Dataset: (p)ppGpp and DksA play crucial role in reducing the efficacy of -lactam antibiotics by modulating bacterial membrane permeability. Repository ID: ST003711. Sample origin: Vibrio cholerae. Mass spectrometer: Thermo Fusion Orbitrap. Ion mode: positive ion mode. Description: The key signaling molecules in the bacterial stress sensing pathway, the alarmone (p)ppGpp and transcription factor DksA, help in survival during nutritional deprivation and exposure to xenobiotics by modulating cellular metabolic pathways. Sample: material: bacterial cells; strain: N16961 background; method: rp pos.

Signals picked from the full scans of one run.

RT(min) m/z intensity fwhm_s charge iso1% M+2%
9.26 425.1572 3.2e4 11 - - -
9.26 137.0962 1.9e4 11 - - -
9.26 154.9557 1.7e4 115 - - -
9.26 299.1249 1.5e4 27 - - -
9.26 151.0452 1.4e4 154 - - -
9.26 151.1482 1.1e4 9 - - -
9.26 229.1799 8.2e3 20 - - -
9.29 249.1487 4.2e4 14 - - -
9.29 185.0961 2.6e4 11 - - -
9.29 121.1013 2.0e4 12 - - -
9.29 231.0999 2.0e4 20 - - -
9.29 504.3064 1.2e4 18 - - -
9.29 201.1485 1.1e4 138 - - -
9.29 174.1278 1.1e4 66 - - -
9.29 161.0961 9.7e3 16 - - -
9.29 255.1956 8.8e3 20 - - -
9.29 81.0530 8.1e3 53 - - -
9.29 329.1728 7.7e3 11 - - -
9.29 353.2300 6.9e3 7 - - -
9.32 245.1148 3.9e4 7 - - -
9.32 348.3109 2.7e4 7 - - -
9.32 135.0805 1.8e4 19 - - -
9.32 315.1567 7.6e3 30 - - -
9.32 333.1681 7.3e3 11 - - -
9.35 177.1274 3.7e4 11 - - -
9.35 205.1224 2.5e4 12 - - -
9.35 207.1378 1.4e4 48 - - -
9.35 263.1643 1.4e4 42 - - -
9.35 413.2665 9.1e3 27 - - -
9.35 226.1520 7.0e3 7 - - -
9.38 205.9877 3.9e4 134 - - -
9.38 256.2635 3.7e4 9 - - -
9.38 267.1594 3.0e4 10 - - -
9.38 118.0686 1.0e4 142 - - -
9.41 467.1590 1.5e4 12 - - -
9.47 214.2529 3.3e4 7 - - -
9.47 140.9525 1.3e4 175 - - -
9.47 333.3001 1.2e4 64 - - -
9.50 87.0442 3.6e4 11 - - -
9.50 233.1512 2.4e4 12 - - -
9.50 263.0562 2.3e4 14 - - -
9.50 261.2214 9.6e3 7 - - -
9.53 257.1148 4.5e4 11 - - -
9.53 165.1274 3.4e4 25 - - -
9.53 341.3163 3.1e4 7 - - -
9.53 263.1254 3.0e4 7 - - -
9.53 115.1118 2.6e4 7 - - -
9.53 357.1472 1.3e4 60 - - -
9.53 125.0390 1.2e4 7 - - -
9.53 121.0165 1.0e4 11 - - -
9.53 584.4733 9.2e3 7 - - -
9.56 425.1572 3.9e4 7 - - -
9.56 194.1176 2.0e4 53 - - -
9.56 214.1131 1.8e4 39 - - -
9.56 147.1200 1.7e4 42 - - -
9.56 239.1253 1.6e4 19 - - -
9.56 457.3500 1.3e4 11 - - -
9.56 208.1544 1.3e4 41 - - -
9.59 379.2819 4.3e4 11 - - -
9.59 325.2714 2.1e4 12 - - -
9.59 478.3681 2.1e4 18 - - -
9.59 219.1381 1.8e4 12 - - -
9.59 303.2894 1.7e4 11 - - -
9.59 353.2663 1.7e4 32 - - -
9.59 372.3190 1.4e4 99 - - -
9.59 140.0319 1.1e4 11 - - -
9.59 704.4864 9.7e3 14 - - -
9.59 245.0785 9.2e3 9 - - -
9.62 267.1568 3.7e4 7 - - -
9.62 407.3015 2.5e4 14 - - -
9.62 249.1489 2.4e4 11 - - -
9.62 141.0911 1.9e4 55 - - -
9.62 227.1643 1.9e4 21 - - -
9.62 305.1750 1.3e4 11 - - -
9.68 135.0805 4.3e4 11 - - -
9.68 237.1489 2.9e4 7 - - -
9.68 186.1853 2.5e4 11 - - -
9.71 316.2848 3.8e4 7 - - -
9.71 221.1173 3.2e4 9 - - -
9.71 207.1378 2.0e4 16 - - -
9.73 189.1274 2.5e4 14 - - -
9.73 162.9912 2.2e4 7 - - -
9.73 69.0700 2.0e4 324 - - -
9.73 551.4940 1.1e4 16 - - -
9.73 197.1148 1.1e4 18 - - -
9.73 788.5175 9.9e3 7 - - -
9.73 105.0398 8.5e3 18 - - -
9.76 242.2479 2.4e4 9 - - -
9.76 783.5152 1.7e4 32 - - -
9.76 806.4184 1.6e4 30 - - -
9.76 253.1802 1.5e4 23 - - -
9.76 763.5060 1.2e4 30 - - -
9.76 120.0198 1.1e4 225 - - -
9.76 784.4973 1.1e4 21 - - -
9.76 113.0962 9.2e3 23 - - -
9.79 370.2512 4.3e4 37 - - -
9.79 386.2262 3.6e4 34 - - -
9.79 270.2792 3.3e4 18 - - -
9.79 237.1458 2.2e4 12 - - -
9.79 816.4470 2.1e4 37 - - -
9.79 429.3575 1.5e4 12 - - -
9.79 744.9913 1.5e4 37 - - -
9.79 371.1629 1.2e4 21 - - -
9.79 765.4654 1.0e4 35 - - -
9.82 556.5302 2.5e4 18 - - -
9.82 451.3394 2.5e4 14 - - -
9.82 187.1117 2.1e4 19 - - -
9.82 367.2822 1.6e4 18 - - -
9.82 735.9978 1.6e4 11 - - -
9.82 273.2425 9.8e3 30 - - -
9.82 221.1901 9.1e3 23 - - -
9.85 319.0788 4.1e4 9 - - -
9.85 336.1053 2.9e4 12 - - -
9.85 647.4648 1.9e4 49 - - -
9.85 289.1800 1.3e4 30 - - -
9.85 223.2057 1.3e4 23 - - -
9.88 253.1409 3.6e4 9 - - -
9.88 328.3210 2.2e4 14 - - -
9.88 165.0911 1.9e4 9 - - -
9.88 307.1907 1.9e4 44 - - -
9.88 229.1798 1.2e4 28 - - -
9.91 314.3419 3.3e4 5 - - -
9.91 679.5104 3.0e4 39 - - -
9.91 398.2305 2.8e4 11 - - -
9.91 297.0826 1.6e4 28 - - -
9.91 534.4856 1.6e4 28 - - -
9.91 757.4984 1.1e4 21 - - -
9.94 265.1770 3.3e4 11 - - -
9.94 303.2894 1.7e4 7 - - -
9.94 293.2100 1.7e4 14 - - -
9.94 312.1966 1.6e4 41 - - -
9.94 175.1481 1.4e4 12 - - -
9.94 304.2293 1.4e4 14 - - -
9.94 760.5778 1.3e4 9 - - -
9.94 798.5342 1.2e4 12 - - -
9.94 516.4164 9.5e3 9 - - -
9.97 379.2819 4.6e4 12 - - -
9.97 267.1566 4.4e4 14 - - -
9.97 209.1536 4.0e4 9 - - -
9.97 289.1410 3.7e4 5 - - -
9.97 331.1882 2.1e4 7 - - -
9.97 325.2713 2.0e4 7 - - -
9.97 272.2041 2.0e4 28 - - -
9.97 113.1074 1.6e4 110 - - -
9.97 728.5141 1.4e4 14 - - -
9.97 320.3161 1.4e4 18 - - -
9.97 374.3266 1.4e4 9 - - -
10.00 628.4995 4.7e4 9 - - -
10.00 672.5256 3.1e4 7 - - -
10.00 247.1694 3.0e4 9 - - -
10.00 677.4809 2.7e4 7 - - -
10.00 218.1540 2.7e4 7 - - -
10.00 360.3238 2.1e4 74 - - -
10.03 221.1173 4.7e4 9 - - -
10.03 369.2976 4.7e4 7 - - -
10.03 257.1511 4.3e4 11 - - -
10.03 381.2612 4.1e4 12 - - -
10.03 633.4547 3.6e4 9 - - -
10.03 408.3685 3.3e4 7 - - -
10.03 435.3681 3.1e4 7 - - -
10.03 523.4206 3.1e4 7 - - -
10.03 300.2896 2.7e4 7 - - -
10.03 570.5731 2.4e4 35 - - -
10.03 347.3156 2.0e4 7 - - -
10.03 303.1957 1.6e4 62 - - -
10.06 391.3420 4.0e4 7 - - -
10.06 728.4835 3.7e4 25 1 45 -
10.06 479.3944 3.3e4 9 - - -
10.06 216.1440 2.2e4 9 - - -
10.06 508.3394 1.7e4 7 - - -
10.06 645.4491 1.1e4 16 - - -
10.06 715.4522 9.6e3 35 - - -
10.09 750.5363 3.7e4 51 - - -
10.09 162.9913 3.4e4 21 - - -
10.09 734.4705 2.9e4 32 1 40 -
10.09 762.5029 2.7e4 39 - - -
10.09 736.5032 2.6e4 28 2 87 -
10.09 656.4262 1.9e4 19 - - -
10.09 379.7495 1.6e4 11 - - -
10.09 144.1384 1.5e4 10 - - -
10.09 776.5517 1.2e4 26 - - -
10.12 510.4155 4.1e4 16 - - -
10.12 237.1849 3.9e4 9 - - -
10.12 316.3089 3.3e4 7 - - -
10.12 752.5202 1.8e4 12 - - -
10.12 722.4878 1.8e4 25 2 95 -
10.12 279.2318 1.7e4 9 - - -
10.12 201.1274 1.7e4 7 - - -
10.12 523.6009 1.7e4 46 - - -
10.12 551.4935 1.1e4 25 - - -
10.12 203.0855 9.8e3 12 - - -
10.15 281.1723 4.1e4 12 - - -
10.15 340.3576 3.7e4 18 - - -
10.15 332.2794 3.7e4 18 - - -
10.15 277.2165 2.0e4 26 - - -
10.15 573.9067 1.9e4 12 - - -
10.15 304.2305 1.2e4 16 - - -
10.17 394.3293 4.2e4 7 - - -
10.17 256.2999 4.1e4 7 - - -
10.17 797.5306 3.2e4 39 - - -
10.17 775.5485 2.6e4 30 - - -
10.17 320.2923 2.6e4 7 - - -
10.17 259.1904 2.5e4 16 - - -
10.17 225.1850 1.8e4 39 - - -
10.17 660.4600 1.3e4 14 - - -
10.20 353.1844 3.1e4 7 - - -
10.20 792.5748 2.6e4 26 - - -
10.20 551.8938 2.5e4 14 2 56 -
10.20 399.7402 2.0e4 46 - - -
10.20 261.1852 1.9e4 18 - - -
10.20 317.2113 1.8e4 23 - - -
10.20 214.2166 1.8e4 11 - - -
10.20 745.4963 1.7e4 42 - - -
10.20 579.5250 1.4e4 19 - - -
10.20 824.5219 1.0e4 9 - - -
10.20 130.1591 1.0e4 26 - - -
10.23 412.3786 4.7e4 11 - - -
10.23 181.0495 4.3e4 7 - - -
10.23 217.1587 4.1e4 12 - - -
10.23 747.5628 3.8e4 35 - - -
10.23 475.2972 3.3e4 14 - - -
10.23 529.8806 2.4e4 12 - - -
10.23 521.4565 2.1e4 41 - - -
10.23 517.2797 1.8e4 7 - - -
10.23 384.2669 1.6e4 32 - - -
10.23 485.2875 1.3e4 12 - - -
10.23 375.2168 1.1e4 9 - - -
10.23 366.3732 1.1e4 7 - - -
10.23 206.1023 1.0e4 12 - - -
10.26 307.2269 2.0e4 21 - - -
10.26 245.0508 1.4e4 129 - - -
10.26 295.1877 1.2e4 7 - - -
10.29 522.5973 4.7e4 44 - - -
10.29 693.5147 4.1e4 41 - - -
10.29 417.1393 2.7e4 7 - - -
10.32 150.1125 3.8e4 124 - - -
10.32 537.5354 3.8e4 41 - - -
10.32 195.1743 3.0e4 26 - - -
10.32 289.2163 2.5e4 18 - - -
10.32 375.2870 2.2e4 7 - - -
10.32 401.1671 1.8e4 9 - - -
10.32 389.1119 1.6e4 7 - - -
10.32 275.2370 1.5e4 25 - - -
10.32 505.3900 1.5e4 11 - - -
10.32 762.5026 1.0e4 12 - - -
10.35 427.3782 4.1e4 21 1 31 -
10.35 596.5978 3.7e4 60 - - -
10.35 507.8675 2.7e4 12 - - -
10.35 313.2349 2.6e4 7 - - -
10.35 253.2164 2.3e4 16 - - -
10.35 723.4961 2.3e4 21 2 121 -
10.35 444.4049 1.7e4 23 - - -
10.35 325.1774 1.2e4 9 - - -
10.35 247.2268 1.1e4 14 - - -
10.38 440.3584 3.3e4 9 - - -
10.38 357.2610 3.1e4 9 - - -
10.38 445.3136 3.0e4 9 - - -
10.38 401.2875 3.0e4 11 - - -
10.38 489.3400 2.8e4 9 - - -
10.38 449.3602 2.6e4 19 - - -
10.38 396.3323 1.9e4 12 - - -
10.38 702.4684 1.4e4 12 - - -
10.38 257.2111 1.3e4 28 - - -
10.38 94.0653 1.3e4 81 - - -
10.38 559.5173 1.3e4 37 - - -
10.38 273.1851 1.1e4 16 - - -
10.38 372.3191 9.9e3 12 - - -
10.38 392.2877 8.3e3 16 - - -
10.41 616.4634 4.3e4 5 - - -
10.41 528.4109 3.9e4 9 - - -
10.41 572.4370 3.9e4 11 - - -
10.41 484.3847 3.6e4 11 - - -
10.41 454.2929 3.0e4 9 - - -
10.41 715.5087 2.9e4 43 2 54 -
10.41 577.3925 2.8e4 7 - - -
10.41 533.3661 2.6e4 9 - - -
10.41 383.7654 2.4e4 49 - - -
10.41 709.4808 2.1e4 21 2 95 -
10.41 731.4814 2.1e4 18 2 68 -
10.41 257.1900 1.7e4 28 - - -
10.41 485.8544 1.6e4 14 - - -
10.41 115.0754 1.6e4 50 - - -
10.41 295.2262 1.3e4 16 - - -
10.41 538.5388 1.3e4 39 - - -
10.41 774.4594 1.1e4 23 - - -
10.41 121.0165 8.9e3 18 - - -
10.44 315.1933 3.2e4 5 - - -
10.44 556.5301 2.7e4 16 1 43 -
10.44 621.4185 2.4e4 7 - - -
10.44 660.4901 1.9e4 12 - - -
10.44 463.8411 1.4e4 11 - - -
10.44 710.9906 1.4e4 30 - - -
10.44 738.0127 1.2e4 14 - - -
10.44 701.4921 1.2e4 19 - - -
10.44 141.0139 1.2e4 48 - - -
10.44 736.8426 1.1e4 16 - - -
10.44 467.1021 1.0e4 23 - - -
10.44 151.0452 1.0e4 67 - - -
10.44 285.1911 1.0e4 35 - - -
10.47 563.2652 3.3e4 9 - - -
10.47 282.2794 2.2e4 19 - - -
10.47 395.2403 1.8e4 18 - - -
10.47 704.4568 1.3e4 23 - - -
10.47 257.1360 1.0e4 21 - - -
10.47 305.2113 9.8e3 9 - - -
10.50 395.2769 3.9e4 14 - - -
10.50 696.4719 2.7e4 25 2 69 -
10.50 390.3216 1.5e4 7 - - -
10.50 141.1638 8.3e3 16 - - -
10.53 281.2476 4.7e4 9 - - -
10.53 789.6688 4.6e4 7 - - -
10.53 612.5924 4.6e4 26 1 39 -
10.53 245.6158 4.6e4 7 - - -
10.53 284.3313 3.3e4 12 - - -
10.53 538.5194 2.1e4 16 - - -
10.53 577.3573 1.9e4 11 - - -
10.53 517.4211 1.4e4 12 - - -
10.53 641.6275 1.4e4 25 - - -
10.53 353.2663 1.1e4 21 - - -
10.56 321.2399 4.3e4 9 - - -
10.56 447.3468 3.4e4 18 - - -
10.56 457.4364 3.0e4 9 1 46 -
10.56 355.2843 2.8e4 12 - - -
10.56 414.4305 1.3e4 11 - - -
10.59 287.2006 4.5e4 14 - - -
10.59 341.2000 4.3e4 7 - - -
10.59 431.1549 2.9e4 12 - - -
10.59 650.4760 2.7e4 23 - - -
10.59 319.2241 2.5e4 11 - - -
10.59 415.1826 2.4e4 11 - - -
10.59 685.4363 2.3e4 25 - - -
10.59 447.2505 2.2e4 14 - - -
10.59 469.3289 2.0e4 14 - - -
10.59 365.2646 1.7e4 7 - - -
10.59 998.6496 1.4e4 7 - - -
10.59 652.5722 1.3e4 19 - - -
10.59 401.1672 1.1e4 11 - - -
10.59 127.0754 8.7e3 11 - - -
10.62 386.3629 3.9e4 7 - - -
10.62 531.4078 3.9e4 14 1 24 -
10.62 292.2846 3.8e4 11 - - -
10.62 553.3896 2.1e4 14 - - -
10.62 668.5019 1.8e4 25 - - -
10.65 576.4109 1.1e4 9 - - -
10.68 431.1788 4.4e4 14 1 28 -
10.68 651.5667 2.7e4 19 - - -
10.68 575.4896 2.1e4 11 - - -
10.68 580.4442 1.7e4 7 - - -
10.68 409.2352 1.1e4 9 - - -
10.68 209.1536 9.1e3 9 - - -
10.68 371.3266 8.2e3 11 - - -
10.70 443.2050 4.1e4 7 - - -
10.70 359.7088 3.2e4 30 - - -
10.70 329.1724 3.1e4 7 - - -
10.70 659.9626 2.6e4 16 - - -
10.70 669.0668 2.6e4 16 - - -
10.70 336.3108 2.2e4 7 - - -
10.70 683.9670 2.1e4 19 - - -
10.70 764.4164 2.0e4 28 - - -
10.70 693.3179 1.6e4 9 - - -
10.70 683.7160 1.5e4 9 - - -
10.70 687.9786 1.3e4 12 - - -
10.70 675.4742 1.3e4 11 - - -
10.70 708.4730 1.1e4 19 - - -
10.70 707.4634 1.1e4 7 - - -
10.70 341.2664 8.5e3 11 - - -
10.70 285.2213 7.9e3 14 - - -
10.73 307.1904 3.5e4 9 - - -
10.73 433.3524 3.3e4 9 - - -
10.73 352.7392 1.6e4 25 - - -
10.73 693.4548 9.6e3 7 - - -
10.73 634.4444 8.9e3 9 - - -
10.76 460.2940 4.8e4 7 - - -
10.76 363.3105 3.7e4 7 - - -
10.76 695.4647 3.6e4 16 2 67 -
10.76 323.2193 2.8e4 11 - - -
10.76 371.7088 2.5e4 16 2 44 -
10.76 703.4507 2.1e4 16 2 72 -
10.76 438.5034 2.1e4 12 - - -
10.76 664.2828 1.3e4 18 - - -
10.76 664.7046 1.3e4 14 - - -
10.76 237.2214 1.1e4 18 - - -
10.76 256.2352 9.0e3 9 - - -
10.79 275.2008 3.3e4 9 - - -
10.79 683.4649 2.9e4 21 - - -
10.79 373.7627 9.1e3 18 - - -
10.79 179.1430 8.4e3 11 - - -
10.82 702.5077 4.2e4 27 1 58 -
10.82 312.3261 3.8e4 14 - - -
10.82 507.2706 2.0e4 11 - - -
10.85 365.7385 3.9e4 23 - - -
10.85 526.5194 3.5e4 12 - - -
10.85 342.7262 3.0e4 14 2 46 -
10.85 200.2009 2.1e4 16 - - -
10.85 316.2847 1.5e4 19 - - -
10.85 682.4558 1.4e4 7 - - -
10.88 328.2847 3.9e4 9 - - -
10.88 282.2792 2.9e4 11 - - -
10.88 414.3215 2.8e4 7 - - -
10.88 460.7995 2.6e4 7 2 33 -
